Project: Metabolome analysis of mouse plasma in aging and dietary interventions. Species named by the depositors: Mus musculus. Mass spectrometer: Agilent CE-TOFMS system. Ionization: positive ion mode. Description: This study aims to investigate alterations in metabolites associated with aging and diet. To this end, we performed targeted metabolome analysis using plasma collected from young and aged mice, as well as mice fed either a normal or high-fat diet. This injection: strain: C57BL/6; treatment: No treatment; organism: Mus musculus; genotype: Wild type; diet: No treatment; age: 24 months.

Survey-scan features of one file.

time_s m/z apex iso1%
509 369.301 6.8e3 -
509 159.077 3.0e3 -
509 101.020 2.9e3 -
509 225.074 2.8e3 -
510 297.239 5.2e3 -
512 67.030 2.6e3 -
513 65.864 8.6e3 -
515 66.366 4.8e3 -
515 66.676 3.3e3 -
515 66.249 6.1e3 -
515 66.460 4.4e3 -
516 158.089 6.4e3 -
516 64.974 3.0e3 -
517 245.189 2.5e3 -
517 117.017 4.7e3 -
520 67.171 2.9e3 -
521 297.245 4.3e3 -
523 66.568 4.4e3 -
523 68.020 4.0e3 -
524 66.827 3.5e3 -
526 135.002 5.3e3 -
526 117.011 4.6e3 -
527 116.986 6.8e3 -
527 153.030 5.9e3 -
527 68.071 2.6e3 -
528 66.785 3.6e3 -
528 165.059 3.1e3 -
529 66.841 3.6e3 -
531 65.574 2.0e4 -
531 66.394 5.7e3 -
531 311.254 4.9e3 -
531 55.037 1.3e4 -
531 66.521 4.8e3 -
533 219.054 5.2e3 -
533 84.961 3.7e3 -
533 165.014 2.5e3 -
533 66.343 6.5e3 -
535 66.577 4.7e3 -
535 66.756 3.9e3 -
535 68.021 3.9e3 -
535 163.043 2.7e3 -
535 385.298 2.5e3 -
536 203.078 8.5e3 -
536 101.012 8.4e3 -
536 137.032 8.0e3 -
536 119.020 4.5e3 -
537 152.125 2.7e3 -
537 385.291 2.5e3 -
537 64.975 2.6e3 -
539 297.239 2.7e3 -
539 97.211 2.5e3 -
539 65.991 8.8e3 -
541 51.105 2.6e3 -
541 66.465 5.2e3 -
541 67.138 3.9e3 -
543 66.691 3.9e3 -
545 66.181 1.2e4 -
545 66.024 8.4e3 -
545 425.213 6.6e3 -
546 66.785 3.7e3 -
547 97.171 7.4e3 -
547 83.149 3.1e3 -
548 149.007 1.9e4 -
548 68.021 3.8e3 -
549 66.540 4.9e3 -
550 134.997 4.3e3 -
550 117.011 3.1e3 -
551 66.714 3.9e3 -
554 66.160 1.3e4 -
554 66.672 4.3e3 -
554 66.757 3.7e3 -
554 267.228 2.7e3 -
554 87.081 2.6e3 -
555 67.204 3.0e3 -
557 425.219 6.5e3 -
557 135.002 4.4e3 -
557 67.242 2.8e3 -
558 149.011 2.0e4 5
558 116.986 4.6e3 -
558 68.022 4.2e3 -
558 162.995 3.2e3 -
558 67.332 2.5e3 -
559 66.181 1.2e4 -
559 74.135 3.0e3 -
560 67.200 3.0e3 -
561 66.230 7.8e3 -
561 66.319 6.5e3 -
562 68.018 3.9e3 -
563 151.096 3.8e3 -
564 135.002 4.7e3 -
564 67.002 3.0e3 -
564 182.033 2.5e3 -
566 297.239 2.5e3 -
567 66.028 8.6e3 -
569 66.286 7.3e3 -
569 162.995 3.2e3 -
569 162.990 3.6e3 -
569 297.245 2.5e3 -
571 67.323 2.5e3 -
572 311.254 4.1e3 -
573 67.266 2.7e3 -
573 68.075 2.5e3 -
575 65.676 1.6e4 -
576 66.196 9.5e3 -
577 66.573 4.6e3 -
577 149.007 1.8e4 -
579 68.023 4.0e3 -
580 67.271 2.8e3 -
581 66.997 3.1e3 -
583 67.308 2.7e3 -
583 297.239 2.5e3 24
583 162.995 2.8e3 -
585 65.719 1.4e4 -
586 66.206 9.3e3 -
587 297.245 2.6e3 -
587 66.296 6.7e3 -
589 67.162 3.4e3 -
590 151.090 3.9e3 -
590 66.935 3.3e3 -
590 162.990 3.1e3 -
591 149.007 2.0e4 -
591 65.902 9.7e3 -
591 117.011 3.1e3 -
591 64.975 2.5e3 -
591 425.213 6.5e3 -
593 66.029 8.7e3 -
595 66.681 4.2e3 -
596 66.615 4.3e3 -
597 97.211 3.5e3 -
598 66.436 5.7e3 -
598 67.256 2.7e3 -
599 65.930 9.4e3 -
599 162.990 3.5e3 -
599 66.540 4.8e3 -
599 66.719 4.0e3 -
600 65.996 8.8e3 -
600 134.997 5.0e3 -
600 165.059 3.0e3 -
601 66.935 3.1e3 -
602 183.211 2.5e3 -
603 62.061 5.6e3 -
604 66.907 3.2e3 -
605 66.389 5.9e3 -
605 66.535 4.8e3 -
605 385.291 2.7e3 -
607 134.997 3.8e3 -
608 425.219 6.9e3 -
609 67.026 3.3e3 -
609 83.149 2.8e3 -
609 64.980 2.6e3 -
611 107.072 4.2e3 -
613 65.911 9.9e3 -
613 162.995 3.0e3 -
613 165.063 2.8e3 -
613 67.257 2.7e3 -
613 117.011 2.6e3 -
613 385.298 2.5e3 -
614 425.213 6.4e3 -
617 66.019 8.5e3 -
617 425.220 6.9e3 -
620 65.996 8.5e3 -
624 162.991 2.9e3 -
625 134.997 4.3e3 -
625 116.986 4.3e3 -
625 66.596 4.5e3 -
625 117.010 2.9e3 -
627 83.149 3.1e3 -
627 125.039 2.7e3 -
628 151.144 8.5e3 -
628 175.145 3.9e3 -
628 66.883 3.5e3 -
629 60.082 6.4e3 -
629 87.080 2.5e3 -
629 51.106 2.6e3 -
630 66.648 4.2e3 -
630 66.803 3.5e3 -
631 66.512 5.0e3 -
632 66.314 6.4e3 -
634 66.436 5.5e3 -
634 67.002 3.3e3 -
636 457.346 2.5e3 -
637 67.026 3.0e3 -
637 149.007 2.1e4 -
638 65.771 1.4e4 -
638 297.239 2.7e3 -
639 165.059 3.2e3 -
640 425.213 6.6e3 29
641 316.287 3.6e3 -
642 66.231 8.2e3 -
642 83.149 2.7e3 -
643 134.997 4.4e3 -
643 162.990 3.5e3 21
643 68.021 3.5e3 -
644 66.399 5.9e3 -
644 57.053 3.9e3 -
644 141.111 3.3e3 -
645 66.747 4.0e3 -
645 385.291 2.6e3 -
646 68.016 4.5e3 -
647 311.254 4.6e3 -
